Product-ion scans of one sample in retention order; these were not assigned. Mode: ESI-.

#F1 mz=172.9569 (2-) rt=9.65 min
strong (>30%): 154.9465
medium (5-30%): 76.9688 77.9745 77.9858 77.9949 121.8306 121.8542 121.8718 172.9572
weak (<5%): 77.9622 78.0003 78.0094 110.8617 110.8703 121.7840 121.8088 121.8825 129.3233

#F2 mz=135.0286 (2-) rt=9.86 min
strong (>30%): 75.0076 77.9752 77.9962 121.8305 121.8494 121.8726 135.0288
medium (5-30%): 55.5448 69.1664 72.9920 77.9514 77.9612 77.9668 77.9843 77.9890 78.0011 78.0083 78.0127 110.5827 110.5906 110.5995 110.6114 121.8046 121.8149 121.8600 121.8824 121.8961 128.9963

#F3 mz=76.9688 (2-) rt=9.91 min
strong (>30%): 76.9689 94.9795
weak (<5%): 59.9662 79.7107

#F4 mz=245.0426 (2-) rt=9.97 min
strong (>30%): 78.9580 152.9949 245.0432
medium (5-30%): 77.9744 77.9846 77.9976 121.8325 121.8523 121.8776 171.0056 201.1240
weak (<5%): 77.9654 77.9892 78.0017 78.0056 78.0098 96.9686 110.7988 110.8058 110.8144 121.8034 121.8147 121.8600 121.8669 121.8921 129.1023 183.1861 213.0130

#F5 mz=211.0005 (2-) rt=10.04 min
strong (>30%): 78.9580 211.0009
medium (5-30%): 77.9961 96.9688 120.9688 121.8504 121.8730
weak (<5%): 62.9630 77.9517 77.9615 77.9701 77.9757 77.9844 77.9914 78.0074 93.7273 110.7473 110.7555 110.7645 121.8055 121.8221 121.8330 121.8634 121.8851 121.8949 129.1781 129.1877 213.9044

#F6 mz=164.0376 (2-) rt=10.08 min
strong (>30%): 63.9613 76.9690 77.9682 77.9723 77.9782 77.9843 77.9904 77.9993 78.0080 79.9560 100.0391 110.8006 121.8110 121.8352 121.8476 121.8591 121.8757 164.0367
medium (5-30%): 77.0917 77.9532 77.9611 110.7916 110.8105 121.8869 121.8954 121.9046 129.2383 183.1602

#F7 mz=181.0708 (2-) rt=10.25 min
strong (>30%): 59.0127 71.0127 101.0233 121.8529 181.0712
medium (5-30%): 73.0283 77.9508 77.9633 77.9707 77.9836 77.9934 77.9990 78.0085 89.0232 89.8017 110.7308 110.7394 120.1951 121.8048 121.8283 121.8721 121.8921 129.1625 163.0607 170.4047
weak (<5%): 75.3585 77.9881 79.0855

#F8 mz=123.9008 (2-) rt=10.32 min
strong (>30%): 123.9010
medium (5-30%): 77.9385 77.9616 77.9757 77.9842 77.9888 77.9954 78.0064 93.7260 95.9982 110.7392 110.7495 121.8102 121.8262 121.8370 121.8447 121.8529 121.8652 121.8759 121.8964 129.1735
weak (<5%): 56.8583 68.6797 77.9530 113.3866 121.7636 121.7753 136.6331

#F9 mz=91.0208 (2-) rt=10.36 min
strong (>30%): 74.9897 93.0002
medium (5-30%): 59.9662 75.9610 77.9602 77.9706 77.9813 77.9898 77.9942 78.0078 91.0206
weak (<5%): 50.4013 51.8769 77.9495 78.0031 88.8901 105.2279

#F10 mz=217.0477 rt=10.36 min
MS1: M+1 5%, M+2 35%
strong (>30%): 77.9706 77.9839 77.9950 78.0048 121.8494 121.8697 181.0704
medium (5-30%): 77.0706 77.9496 77.9584 77.9627 121.8912 121.8990 147.9947 178.1183 182.1846 183.0031

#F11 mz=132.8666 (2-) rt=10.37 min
strong (>30%): 132.8668
medium (5-30%): 77.9610 77.9699 77.9753 77.9844 77.9907 77.9961 78.0074 110.5762 110.5836 121.8049 121.8214 121.8323 121.8497 121.8625 121.8724 121.8939
weak (<5%): 63.7814 74.0237 77.9431 77.9519 77.9567 77.9656 89.9201 103.6889 110.4303 121.7692 123.3670

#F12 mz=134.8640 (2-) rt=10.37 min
strong (>30%): 134.8643
medium (5-30%): 75.0074 77.9630 77.9729 77.9828 77.9911 77.9952 78.0021 78.0074 95.6805 110.3819 121.8224 121.8326 121.8519 121.8660 121.8762 121.8894 121.8986 128.7446
weak (<5%): 103.3885 121.8032 121.8136 125.5937

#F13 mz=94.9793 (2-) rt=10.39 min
strong (>30%): 76.9689 94.9795
weak (<5%): 77.9737 77.9844 77.9924

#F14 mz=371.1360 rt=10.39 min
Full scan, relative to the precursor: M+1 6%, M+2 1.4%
strong (>30%): 371.1368
medium (5-30%): 77.9833 77.9939 121.8482 121.8686
weak (<5%): 71.0124 77.9498 77.9581 77.9627 77.9702 77.9758 77.9897 78.0000 78.0046 78.0099 121.8334 121.8609 121.8807 121.8903 121.8987 183.1044 184.0257 185.7839 189.0574 191.0715 207.0670 213.9698 213.9889

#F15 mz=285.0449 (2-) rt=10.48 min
strong (>30%): 249.0242 267.0353
medium (5-30%): 76.9688 77.9592 77.9736 77.9831 77.9956 78.0076 94.9792 110.8850 121.8045 121.8228 121.8337 121.8524 121.8658 121.8767 205.0167 212.2155 223.0265 285.0450 301.5279
weak (<5%): 77.9640 110.8749 118.9790 120.9764 121.8907 212.1919 267.0049

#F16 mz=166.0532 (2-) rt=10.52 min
strong (>30%): 79.9563 166.0536
medium (5-30%): 77.9583 77.9697 77.9752 77.9817 77.9875 77.9967 78.0058 111.1132 121.8036 121.8264 121.8501 121.8677 121.8785
weak (<5%): 58.4123 77.9509 80.9639 93.7261 103.4486 111.1220 121.7792 121.8955 183.6868

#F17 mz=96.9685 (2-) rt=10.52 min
strong (>30%): 78.9580
medium (5-30%): 66.2274 77.9574 77.9620 77.9689 77.9740 77.9804 77.9853 77.9911 77.9945 78.0004 78.0087 78.9657 96.9693 110.8593 110.8679
weak (<5%): 52.3239 78.0143

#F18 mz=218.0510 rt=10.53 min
strong (>30%): 77.9701 77.9760 77.9856 77.9985 121.8326 121.8503 121.8765
medium (5-30%): 77.9394 77.9500 77.9606 77.9928 78.0054 121.8657 121.8897 121.8987 168.8443

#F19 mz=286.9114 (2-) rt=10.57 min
strong (>30%): 214.9138 232.9244
medium (5-30%): 77.9630 77.9734 77.9845 77.9897 77.9981 110.8106 121.8330 121.8541 121.8638 121.8704 121.8809 212.7164 251.0241
weak (<5%): 74.1793 77.9399 77.9513 77.9789 78.0025 78.0064 78.0110 121.7447 121.8113 121.8964 183.1710 216.6262 232.8974

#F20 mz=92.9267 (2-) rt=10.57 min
strong (>30%): 77.9743 77.9861 77.9958 92.9271
medium (5-30%): 58.2609 58.9733 65.8241 70.2223 71.5692 74.0176 74.9895 77.9499 77.9578 77.9620 77.9651 77.9690 77.9807 78.0006 78.0098 87.0387 94.9965 110.1504 110.5595 110.5685

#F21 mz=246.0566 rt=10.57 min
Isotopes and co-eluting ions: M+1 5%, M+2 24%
strong (>30%): 77.9832 77.9936 79.9562 121.8529 121.8721 166.0536 196.0644
medium (5-30%): 77.9622 77.9663 77.9703 77.9759 77.9893 77.9994 78.0047 78.0090 121.8421 121.8927 190.0809 212.9776 212.9975 222.8371

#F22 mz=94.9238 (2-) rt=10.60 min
strong (>30%): 76.9689
medium (5-30%): 77.9963 94.9241
weak (<5%): 77.9619 77.9720 77.9827 110.9434

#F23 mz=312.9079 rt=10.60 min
strong (>30%): 121.8519 121.8741 258.9211 276.9319
medium (5-30%): 74.0806 77.9604 77.9645 77.9718 77.9775 77.9848 77.9905 77.9951 78.0003 78.0057 78.0102 85.0088 90.0593 121.8930 158.1209 182.9251 214.9134 252.2668 276.8801 294.8839 312.9103

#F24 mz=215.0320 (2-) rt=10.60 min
strong (>30%): 77.9645 77.9750 77.9855 77.9932 77.9989 110.2885 121.8298 121.8521 121.8668 121.8778
medium (5-30%): 69.0379 77.9532 77.9600 77.9703 78.0063 78.0200 78.5938 83.6590 87.2160 105.8498 110.2966 121.7887 121.8100 121.8931 126.9238 128.6391 182.3170 222.7164

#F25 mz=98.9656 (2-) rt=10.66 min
strong (>30%): 77.9603 77.9706 77.9757 77.9865 77.9943 77.9999 78.0074 110.8547 110.8642
medium (5-30%): 70.1903 77.9424 77.9494 77.9650 77.9667 85.8036 96.0962 97.3527 109.5158 110.8466

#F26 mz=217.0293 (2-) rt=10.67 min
strong (>30%): 77.9604 77.9712 77.9765 77.9826 77.9967 78.0048 110.5478 110.5570 121.8226 121.8335 121.8445 121.8553 121.8717 121.8982 213.7360
medium (5-30%): 77.9648 78.0097 95.8276 121.5981 121.8025 121.8112 121.8890 128.9444 136.1507 152.3469 181.0712 182.7455 223.2467

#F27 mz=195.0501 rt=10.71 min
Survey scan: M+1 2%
strong (>30%): 75.0076 195.0504
medium (5-30%): 59.0128 71.0129 77.9461 77.9573 77.9637 77.9740 77.9850 77.9902 77.9982 78.0034 78.0057 78.0108 87.0078 96.0405 121.8325 121.8529 121.8624 121.8692 121.8786 121.8938 129.0183 177.0397 183.1566
weak (<5%): 179.1821 183.1776

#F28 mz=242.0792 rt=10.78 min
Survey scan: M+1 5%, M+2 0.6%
strong (>30%): 78.9579 168.0423 242.0797
medium (5-30%): 152.9949 171.0059
weak (<5%): 77.9738 77.9854 77.9946 96.9686 121.8344 121.8467 121.8592 121.8761 212.0898

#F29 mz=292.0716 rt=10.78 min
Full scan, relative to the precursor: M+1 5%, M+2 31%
strong (>30%): 78.9580 242.0797
medium (5-30%): 77.9970 121.8535 121.8761 168.0420
weak (<5%): 77.9623 77.9708 77.9764 77.9853 78.0081 121.8362 152.9955

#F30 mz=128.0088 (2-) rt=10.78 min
strong (>30%): 77.9708 77.9803 77.9861 77.9935 78.0064 110.2087 121.8293 121.8486 121.8738 128.0088
medium (5-30%): 54.1488 56.2245 57.8177 60.0727 64.3895 77.9548 77.9609 77.9657 95.5303 110.2004 121.8005 121.8178 121.8384 121.8575 121.8967 130.7815

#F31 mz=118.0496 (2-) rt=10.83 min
strong (>30%): 72.0080 74.0236 77.9734 121.8293 121.8444 121.8570
medium (5-30%): 77.9554 77.9600 77.9807 77.9879 77.9921 77.9979 78.0031 78.0073 78.0141 93.7220 99.0375 109.1950 110.7621 110.7704 118.0497 121.8034 121.8188 121.8655 121.8768 121.8950 128.8614 138.4963

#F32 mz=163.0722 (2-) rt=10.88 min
strong (>30%): 100.0555 163.0725
medium (5-30%): 77.9704 77.9942 116.0632 118.0795 121.8206 121.8456 121.8655 145.0492 145.0620
weak (<5%): 72.0330 75.0115 77.9583 77.9831 78.0036 78.0083 86.0440 87.0520 111.2039 116.0502 121.7812 121.8060 121.8319 121.8561 121.8760 121.8952 183.8289

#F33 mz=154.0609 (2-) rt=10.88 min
strong (>30%): 93.0447 137.0345 154.0612
medium (5-30%): 72.0080 77.9704 77.9836 77.9944 78.0005 80.0367 81.0446 110.0713 110.8653 121.8248 121.8511 121.8720 136.0503
weak (<5%): 67.0288 77.9488 77.9620 77.9759 77.9901 78.0054 108.0554 110.8575 118.0400 121.8003 121.8625 121.8926

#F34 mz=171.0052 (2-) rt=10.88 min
strong (>30%): 78.9579
medium (5-30%): 171.0071
weak (<5%): 77.9714 77.9867 77.9934 77.9991 96.9592 96.9685 121.8258 121.8559 121.8688 121.8798 121.8923

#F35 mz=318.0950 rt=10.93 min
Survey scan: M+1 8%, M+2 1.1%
strong (>30%): 77.9722 77.9848 77.9940 78.9577 121.8513 121.8681 171.0057 197.0209
medium (5-30%): 57.9619 69.9499 77.9607 77.9775 77.9993 78.0087 78.0286 98.1277 110.8755 110.8906 110.9167 110.9255 121.8364 121.8788 121.8967 314.3506

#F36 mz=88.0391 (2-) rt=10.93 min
strong (>30%): 77.9708 77.9919 77.9982 78.0072 88.0393
medium (5-30%): 54.4493 57.3811 65.8450 74.0695 77.9522 77.9598 77.9642 77.9764 77.9833 90.9099 93.4140 95.9122 101.6503

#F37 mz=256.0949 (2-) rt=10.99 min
strong (>30%): 78.9579 182.0580 256.0955
medium (5-30%): 77.9642 77.9694 77.9744 77.9844 77.9922 77.9973 78.0093 96.9679 110.9899 110.9987 111.0087 121.8050 121.8236 121.8347 121.8442 121.8545 121.8683 121.8786 152.9950 171.0053 212.7613
weak (<5%): 77.9598 121.8847 121.8937 129.4894

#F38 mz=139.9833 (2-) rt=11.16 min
strong (>30%): 95.9334 139.9836
medium (5-30%): 76.0212 77.9637 77.9727 77.9823 77.9875 77.9939 77.9994 78.0064 110.7621 110.7698 110.7783 121.8033 121.8297 121.8480 121.8596 121.8713 121.8857 121.8948 129.2149
weak (<5%): 77.9396 77.9683 78.0104 110.7882 121.7844 121.8116 121.8216

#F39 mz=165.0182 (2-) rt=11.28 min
strong (>30%): 121.0284
medium (5-30%): 77.9491 77.9622 77.9684 77.9744 77.9816 77.9904 77.9964 78.0057 96.0666 110.8229 110.8323 121.7829 121.7972 121.8071 121.8200 121.8316 121.8443 121.8546 121.8629 121.8745 121.8926 165.0186
weak (<5%): 54.2899 63.6651 77.9443 77.9567 121.7736

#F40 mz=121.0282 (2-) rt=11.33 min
strong (>30%): 77.9638 77.9723 77.9779 77.9868 77.9987 78.0097 110.8054 121.0283
medium (5-30%): 59.1316 77.9684 77.9933 78.0045 96.0491 96.0578 107.3002 110.7962 110.8168 129.2355 129.2469 138.2631

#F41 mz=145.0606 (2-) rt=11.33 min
strong (>30%): 77.9732 77.9868 77.9930 77.9986 110.4190 121.8043 121.8212 121.8326 121.8494 121.8596 121.8734 121.8949 127.0503 128.7940 145.0609
medium (5-30%): 77.9393 77.9494 77.9592 77.9635 77.9817 78.0052 94.6701 95.7152 100.0557 105.2289 110.4277 117.1850 128.0340

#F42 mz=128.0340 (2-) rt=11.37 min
strong (>30%): 77.9638 77.9688 77.9754 77.9865 77.9956 78.0037 78.0087 121.8058 121.8266 121.8360 121.8489 121.8584 121.8767 121.8927 128.0341
medium (5-30%): 51.4221 69.3960 77.9566 77.9596 77.9816 82.8273 93.7235 101.2915 110.8888 110.8982 110.9146 121.8658

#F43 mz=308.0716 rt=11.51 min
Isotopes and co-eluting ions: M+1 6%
strong (>30%): 77.9695 77.9833 77.9935 121.8435 121.8645 128.0339 143.0450 254.0793 272.0878 308.0735
medium (5-30%): 74.0238 77.9480 77.9570 77.9619 77.9884 78.0048 87.0550 99.0550 110.9025 110.9189 121.8540 121.8841 121.8952 162.0026 179.0460 210.0882 211.8356 274.0953

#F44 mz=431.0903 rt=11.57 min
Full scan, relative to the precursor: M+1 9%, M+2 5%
strong (>30%): 79.9562 124.0063 306.0766
medium (5-30%): 77.9724 77.9839 77.9899 77.9987 121.8535 121.8641 121.8716 121.8826 128.0342 143.0453 160.0064 179.0453 254.0776 272.0894
weak (<5%): 74.0236 77.9613 78.0038 78.0079 110.9199 110.9373 121.8434 121.8997 210.0881 288.0650 359.4354

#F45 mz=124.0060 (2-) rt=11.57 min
strong (>30%): 79.9563 124.0063
weak (<5%): 77.9725 77.9960 121.8541

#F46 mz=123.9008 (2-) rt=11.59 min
strong (>30%): 79.9563
weak (<5%): 106.9797 123.9010

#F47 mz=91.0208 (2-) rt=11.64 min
strong (>30%): 74.9897 93.0003
medium (5-30%): 59.9662 75.9611 77.9576 77.9668 77.9725 77.9821 77.9946 78.0066 91.0208
weak (<5%): 52.6113 58.9014 69.5551 71.5391 74.2717 77.9370 77.9766 96.1750 103.6148

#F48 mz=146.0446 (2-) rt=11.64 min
strong (>30%): 77.9941 102.0549 121.8257 128.0342
medium (5-30%): 59.0557 77.9586 77.9626 77.9716 77.9815 77.9867 78.0055 110.8101 110.8174 121.8062 121.8429 121.8538 121.8660 121.8771 121.8905 146.0449
weak (<5%): 61.4181 78.9036 121.7950

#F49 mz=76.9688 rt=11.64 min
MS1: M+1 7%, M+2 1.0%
strong (>30%): 76.9689
weak (<5%): 54.1468 59.9663 65.0334

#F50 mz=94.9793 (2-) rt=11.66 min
strong (>30%): 76.9689 94.9795
weak (<5%): 77.9987

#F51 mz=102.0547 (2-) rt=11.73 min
strong (>30%): 77.9724 77.9909 77.9967 78.0007 102.0549
medium (5-30%): 55.5434 62.2328 65.6949 75.7262 77.9286 77.9596 77.9647 77.9856 78.0069 79.0288 93.7205 109.9561 110.8591 110.8695

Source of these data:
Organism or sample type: Mus musculus
Mass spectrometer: Thermo Q Exactive HF hybrid Orbitrap
Material: cultured cells
Treatment: DRP-104 (sirpiglenastat, DON pro-drug)
Sample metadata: chromatography: HILIC; SeQuant ZIC- pHILIC (150 x 2.1mm, 5um)
Title: Targeting Pancreatic Cancer Metabolic Dependencies through Glutamine Antagonism.
